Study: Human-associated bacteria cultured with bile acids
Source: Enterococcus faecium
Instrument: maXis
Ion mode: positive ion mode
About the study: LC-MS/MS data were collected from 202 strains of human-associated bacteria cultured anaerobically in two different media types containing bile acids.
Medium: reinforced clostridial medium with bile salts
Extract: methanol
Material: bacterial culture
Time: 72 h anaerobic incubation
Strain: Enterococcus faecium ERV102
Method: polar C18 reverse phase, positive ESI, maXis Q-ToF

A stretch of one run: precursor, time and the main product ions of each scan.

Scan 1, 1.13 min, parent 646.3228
84.081 6
104.054 19
129.105 7
159.079 6
173.096 6
201.088 31
226.161 5
227.164 5
244.166 100
245.171 23
292.115 10
310.135 10
314.118 11
315.200 10
332.127 21
628.304 8
643.339 10
646.323 64

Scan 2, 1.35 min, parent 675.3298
112.089 4
140.087 4
215.143 3
241.130 9
243.137 4
259.091 5
269.125 7
286.152 3
377.178 3
381.223 3
483.255 7
528.287 3
529.258 3
530.286 4
546.289 12
658.299 15
659.304 7
675.331 100

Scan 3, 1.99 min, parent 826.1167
146.061 4
188.072 38
189.074 5
205.098 15
622.029 100
623.033 14

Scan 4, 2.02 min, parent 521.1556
84.046 15
84.082 15
100.026 13
130.049 14
146.029 100
147.027 15
148.061 41
180.099 16
195.076 12
217.068 41
218.067 12
230.141 32
241.084 28
244.133 12
245.058 45
246.063 16
259.090 26
435.229 12

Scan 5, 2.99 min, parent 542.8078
86.097 58
120.080 26
129.107 37
155.083 26
197.127 33
212.105 48
215.144 42
229.153 21
230.112 33
244.129 41
263.140 100
360.195 56
361.164 25
361.195 31
392.161 25
413.674 24
446.688 21
503.236 22

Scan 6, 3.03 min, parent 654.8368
86.094 30
120.084 32
129.105 42
150.093 30
216.125 65
244.130 26
249.159 65
279.166 42
297.182 57
307.170 30
315.193 27
325.167 24
426.719 25
474.744 100
475.746 33
607.307 25
612.818 32
613.315 26

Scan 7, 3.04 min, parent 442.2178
116.070 19
120.083 55
162.093 100
171.153 9
180.102 15
198.094 9
245.134 11
246.133 10
264.127 9
275.176 8
310.118 8
321.181 10
346.676 10
366.184 15
369.670 10
387.115 10
433.195 23
435.204 10

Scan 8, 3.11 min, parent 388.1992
120.083 12
169.133 12
171.150 100
297.146 26
311.141 15
320.147 14
320.653 13
346.674 22
359.665 20
360.167 11
361.670 24
366.109 11
368.671 54
369.173 38
369.672 12
375.659 13
384.663 20
385.167 10

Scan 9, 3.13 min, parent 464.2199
86.098 17
120.083 9
136.076 29
217.151 5
274.110 4
305.116 5
333.154 10
351.110 5
358.142 25
407.191 6
407.675 100
408.178 51
408.678 11
414.688 6
434.205 5
455.155 5
464.214 33

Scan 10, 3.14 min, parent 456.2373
118.087 5
120.080 13
136.076 100
137.079 5
155.086 5
166.089 7
217.134 6
229.155 7
235.145 31
292.125 4
337.233 5
342.147 5
359.198 4
361.080 4
384.232 5
432.241 5
439.196 12

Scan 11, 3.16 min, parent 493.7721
86.099 30
116.071 100
136.077 47
155.081 16
183.152 58
217.132 25
229.158 28
235.148 23
240.174 13
245.131 36
252.142 21
263.138 20
337.226 44
351.203 14
365.219 19
383.225 19
399.205 33
409.185 14

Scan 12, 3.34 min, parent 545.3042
86.097 18
136.078 41
155.084 27
173.131 82
185.161 25
201.125 100
211.105 23
217.132 28
229.157 99
245.126 22
286.175 49
300.194 83
383.231 73
384.234 26
397.249 20
399.198 18
463.261 29
530.305 37

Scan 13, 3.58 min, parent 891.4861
84.047 17
86.099 30
127.086 22
129.104 14
242.123 14
263.133 17
269.132 19
300.113 15
360.193 100
440.861 14
483.216 15
536.753 14
547.276 18
571.847 14
583.346 25
584.353 22
612.359 14
782.403 14

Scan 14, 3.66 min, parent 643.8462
86.099 19
199.110 25
227.105 54
229.122 8
241.158 10
326.175 9
342.179 33
343.186 7
344.179 100
345.182 23
427.273 12
428.279 7
454.226 7
455.209 7
472.287 8
555.329 16
583.325 58
584.331 20

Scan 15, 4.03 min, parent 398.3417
86.099 8
100.972 9
113.027 9
115.963 7
136.067 9
177.030 9
194.986 9
196.066 7
197.079 8
243.110 9
245.930 9
263.877 9
291.154 8
315.981 9
331.975 9
337.900 12
373.966 9
398.344 100

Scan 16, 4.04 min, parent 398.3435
93.072 9
175.886 9
202.901 11
204.972 8
206.950 7
210.067 9
248.892 8
250.140 7
273.893 7
283.176 11
310.158 7
314.875 7
326.941 9
327.059 12
374.957 8
378.023 9
379.152 7
398.346 100

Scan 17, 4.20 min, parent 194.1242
82.053 6
86.977 4
98.058 9
99.065 5
107.050 76
108.053 5
135.001 5
135.044 100
136.012 9
136.049 4
172.976 4

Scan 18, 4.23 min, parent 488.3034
117.995 10
125.070 9
154.086 9
196.905 10
220.936 13
224.944 12
242.077 12
261.006 12
267.914 9
292.960 10
298.827 9
332.959 9
352.757 9
368.949 14
391.208 9
413.278 18
470.286 10
488.296 100

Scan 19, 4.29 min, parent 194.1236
84.960 7
98.973 8
99.928 6
107.052 51
108.053 15
108.081 7
112.996 9
125.069 8
127.084 6
128.040 7
133.967 6
134.994 5
135.045 100
136.044 5
150.938 7
168.934 6
176.068 6
192.108 7

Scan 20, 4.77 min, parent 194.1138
77.040 5
82.981 5
84.960 17
86.096 5
98.059 7
101.948 9
105.067 6
107.050 45
108.054 8
112.991 5
116.056 5
121.054 6
135.045 100
151.020 5
155.013 5
158.926 5
170.968 6
194.113 6

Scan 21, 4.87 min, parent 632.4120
337.252 4
355.265 100
356.267 30
373.274 19
374.278 7
431.277 12
447.243 18
448.245 5
465.255 27
466.255 8
483.264 5

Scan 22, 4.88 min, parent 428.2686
245.154 5
355.264 100
356.267 28
357.272 5
373.275 5
411.224 6

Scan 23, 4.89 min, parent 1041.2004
355.266 26
373.275 48
374.278 15
391.286 8
623.409 17
623.904 12
632.412 100
632.913 69
633.415 32
633.915 9
634.413 7
817.581 31
818.584 10
836.556 9
837.057 8
855.529 65
856.534 34
857.534 14

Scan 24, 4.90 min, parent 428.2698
147.118 4
245.155 6
355.265 100
356.267 32
357.267 5
373.273 5
411.223 6

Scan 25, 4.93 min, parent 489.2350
119.086 19
179.037 17
215.174 17
227.182 34
337.258 27
355.261 37
420.730 20
429.236 46
431.275 52
434.245 19
447.243 81
449.286 32
453.265 71
454.262 30
457.256 16
465.250 100
466.261 23
483.261 20

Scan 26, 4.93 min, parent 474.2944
213.166 12
329.860 5
338.257 5
352.838 5
355.265 100
356.267 27
373.269 6
417.242 15
431.231 5
431.279 96
432.283 37
435.243 11
447.238 38
448.247 23
449.285 11
450.289 7
465.255 71
466.256 26

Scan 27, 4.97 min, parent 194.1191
84.959 5
85.945 8
95.048 8
107.051 80
108.054 14
123.046 13
123.092 5
135.044 100
136.050 8
162.968 6
171.040 5
192.145 6

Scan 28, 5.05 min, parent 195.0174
79.056 8
98.060 7
98.974 10
107.049 39
113.940 8
124.110 9
134.112 10
134.995 10
135.045 100
136.047 11
137.048 14
144.084 11
150.015 8
160.040 10
163.033 8
181.057 6

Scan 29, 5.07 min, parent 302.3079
86.098 9
106.085 27
131.002 6
167.020 4
168.938 6
193.106 6
212.922 4
220.903 4
252.084 7
258.290 7
266.998 7
284.298 20
302.307 100

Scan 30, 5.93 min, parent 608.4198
357.280 100
358.284 30
431.248 14
432.251 4
449.258 22
450.267 5
467.269 11
